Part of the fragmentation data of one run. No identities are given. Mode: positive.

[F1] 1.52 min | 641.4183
# ProductMz|int
323.1901|9
325.1157|5
325.2012|100
326.2083|30
327.2195|37
328.2266|5
339.1815|33
341.1983|44
342.2010|6
343.1845|5
343.2128|6
602.0123|10
603.0319|6
622.0384|5

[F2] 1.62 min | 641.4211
# ProductMz|int
250.9252|4
323.1813|10
325.2013|100
326.2032|8
327.1803|7
327.2177|40
328.2233|7
339.1822|26
340.1865|6
341.1988|43
342.2004|6
343.2100|4
602.0179|6
622.0297|4

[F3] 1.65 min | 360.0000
# ProductMz|int
107.0552|53
119.0555|31
121.0717|23
135.0526|29
135.0864|31
171.0598|30
180.0774|26
188.8948|25
189.1016|23
224.9194|23
302.8752|36
341.1794|26
357.1934|100
358.1992|55

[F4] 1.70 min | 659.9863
# ProductMz|int
325.2006|21
339.1807|36
341.1980|100
342.2003|26
343.2157|29
344.2151|11
355.1763|47
355.2131|58
356.1787|14
356.2209|15
357.1945|49
359.2064|42
360.2086|10
361.2204|11

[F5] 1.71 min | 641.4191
# ProductMz|int
323.1884|22
324.1942|7
325.2019|100
326.2079|25
327.2168|46
328.2236|4
339.1794|28
341.1625|5
341.1979|43
341.2506|4
342.2003|11
343.2122|12
517.9932|4
602.0229|13

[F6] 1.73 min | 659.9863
# ProductMz|int
325.2036|28
326.2079|12
327.2191|15
339.1836|31
341.1992|100
342.2000|28
343.2127|24
355.1796|36
355.2132|23
356.2176|13
357.1943|44
358.1606|10
359.2071|21
360.2202|10

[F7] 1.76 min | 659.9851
# ProductMz|int
325.2032|26
327.2211|9
339.1809|25
340.1858|9
341.1972|100
342.1990|33
343.2119|27
355.1766|20
355.2146|39
356.1833|13
356.2137|11
357.1934|38
359.2074|14
359.2429|9

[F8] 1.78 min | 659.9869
# ProductMz|int
325.2029|43
327.2174|25
339.1512|7
339.1829|17
341.1976|100
342.2003|32
343.2144|23
345.2289|8
355.1764|31
355.2118|37
356.2199|17
357.1927|50
358.1959|12
359.2136|13

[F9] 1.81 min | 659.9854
# ProductMz|int
325.2003|35
327.2152|26
339.1856|21
340.1833|14
341.1973|100
342.2013|34
343.2154|28
345.2309|13
355.1776|48
355.2129|53
356.2176|13
357.1921|41
358.1979|22
359.2094|37

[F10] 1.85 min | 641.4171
# ProductMz|int
323.1858|14
324.1834|4
325.2023|100
326.2032|21
327.1743|5
327.2187|40
328.2175|9
339.1819|33
340.1852|6
341.1984|37
342.2000|9
343.2140|9
355.2127|4
602.0241|8

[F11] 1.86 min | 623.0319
# ProductMz|int
289.9294|6
331.9427|10
351.9493|9
393.9623|19
413.9693|13
415.9649|11
455.9810|19
457.9772|5
475.9897|19
477.9845|32
540.0031|89
541.0071|10
558.0144|33
623.0313|100

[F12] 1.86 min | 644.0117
# ProductMz|int
325.2029|100
326.2056|32
327.1799|6
327.2172|62
328.2202|14
329.1976|5
339.1846|32
340.1865|5
341.1975|40
342.2038|9
343.2054|7
602.0193|5
622.0251|7
644.0120|21

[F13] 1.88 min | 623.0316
# ProductMz|int
289.9282|6
331.9426|11
351.9510|8
393.9634|19
413.9681|14
415.9656|11
455.9818|19
457.9788|6
475.9904|20
477.9846|37
540.0037|89
541.0066|10
558.0152|29
623.0319|100

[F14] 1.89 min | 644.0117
# ProductMz|int
325.2026|100
326.2050|16
327.1849|4
327.2180|51
328.1866|4
328.2197|10
339.1826|14
340.1844|7
341.1985|37
342.2004|16
343.2144|13
602.0168|14
622.0193|4
644.0128|26

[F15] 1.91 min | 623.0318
# ProductMz|int
289.9287|6
331.9435|9
351.9501|7
393.9625|20
413.9687|11
415.9648|12
455.9819|15
457.9794|5
475.9882|19
477.9849|36
540.0027|92
541.0074|9
558.0159|29
623.0309|100

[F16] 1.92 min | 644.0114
# ProductMz|int
325.2013|100
326.2011|29
327.1852|10
327.2203|33
328.2203|6
329.2336|7
339.1837|33
340.1838|9
341.1960|52
342.2019|17
343.2142|7
344.2148|5
602.0251|6
644.0112|19

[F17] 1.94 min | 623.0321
# ProductMz|int
289.9302|5
331.9429|9
351.9510|5
393.9622|17
413.9702|12
415.9657|11
455.9810|16
457.9778|6
475.9890|15
477.9845|32
540.0041|87
541.0065|8
558.0158|26
623.0319|100

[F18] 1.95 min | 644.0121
# ProductMz|int
158.9396|5
325.2016|100
326.2036|28
327.2207|67
328.2201|25
339.1803|17
340.1854|13
341.2003|58
342.1992|9
343.2165|15
345.2331|5
602.0217|16
622.0351|5
644.0133|32

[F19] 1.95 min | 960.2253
# ProductMz|int
325.2012|29
327.2190|5
337.1694|5
339.1825|65
340.1821|17
341.1974|100
342.1981|17
343.2140|17
344.2165|6
345.2327|6
355.1711|6
359.2121|4
644.0099|100
645.0131|12

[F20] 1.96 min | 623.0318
# ProductMz|int
289.9297|6
331.9422|11
351.9508|9
393.9637|20
413.9692|13
415.9661|11
455.9822|18
457.9769|5
475.9895|18
477.9847|31
540.0037|89
541.0060|12
558.0146|28
623.0323|100

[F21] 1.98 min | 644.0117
# ProductMz|int
323.1845|6
325.2024|100
326.2061|21
327.2180|40
328.2239|9
339.1832|20
340.1878|10
341.1970|47
342.1989|9
343.2176|8
345.2327|4
602.0208|11
622.0275|6
644.0092|25

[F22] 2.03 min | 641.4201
# ProductMz|int
323.1863|10
324.1901|5
325.2014|100
326.2039|30
327.2168|46
337.1638|8
339.1831|46
341.1962|59
342.1948|7
343.2124|13
357.1933|9
366.8752|5
602.0244|10
622.0372|6

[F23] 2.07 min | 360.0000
# ProductMz|int
119.0559|14
121.0694|18
135.0889|19
143.0588|23
147.0917|16
157.0771|18
161.0704|20
172.9317|14
175.0856|21
188.8949|23
206.9062|18
212.1331|14
357.1935|100
358.1990|65

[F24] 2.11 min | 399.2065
# ProductMz|int
115.9290|9
133.9414|13
148.9876|5
161.0714|5
188.8967|5
214.9022|5
232.9082|5
307.9616|7
339.1797|25
341.1956|15
353.9428|8
399.2055|100

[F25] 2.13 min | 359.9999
# ProductMz|int
84.9240|16
109.0330|21
119.0576|16
121.0710|17
130.9738|15
135.0528|19
135.0846|18
137.0712|23
167.0626|24
199.1245|20
273.1310|17
317.1949|17
357.1924|100
358.1952|34

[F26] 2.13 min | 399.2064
# ProductMz|int
74.8948|4
115.9282|16
130.9710|5
171.0916|4
206.9049|4
307.9934|3
327.1525|4
339.1819|25
340.1906|5
341.1685|5
355.1406|5
373.1596|4
397.2079|4
399.2063|100

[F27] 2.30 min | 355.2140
# ProductMz|int
147.0869|6
171.0890|6
249.0734|5
313.1974|7
332.2061|8
353.1602|7
355.2133|100

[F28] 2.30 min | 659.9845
# ProductMz|int
325.1991|20
327.2177|13
339.1835|32
341.1596|10
341.1976|100
342.2001|17
343.2136|26
355.1790|25
355.2129|39
356.1796|10
356.2200|15
357.1940|21
359.2087|81
360.2085|21

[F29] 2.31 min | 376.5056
# ProductMz|int
119.0540|61
130.9732|48
148.9876|55
151.0784|47
153.0627|38
166.9973|43
175.0464|43
177.0697|39
189.0692|38
339.1827|97
343.1731|46
359.1789|69
374.1888|100
374.2302|46

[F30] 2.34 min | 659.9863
# ProductMz|int
325.2034|20
326.2105|5
327.2170|12
339.1770|11
341.1958|52
342.2010|17
343.2114|15
355.1747|11
355.2133|14
357.1926|22
358.1958|8
359.2088|100
360.2131|20
387.1772|5

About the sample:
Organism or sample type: Sarcophyton glaucum
Mass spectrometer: maXis
Method: C18 reverse phase, ESI positive, maXis
Latitude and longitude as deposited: 7.08 N, 134.26 E
Material: soft coral tissue, dried
Genotype: clade F
Extract: dichloromethane-methanol (1:1)
Data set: Sarcophyton coral samples from Palau
Accession: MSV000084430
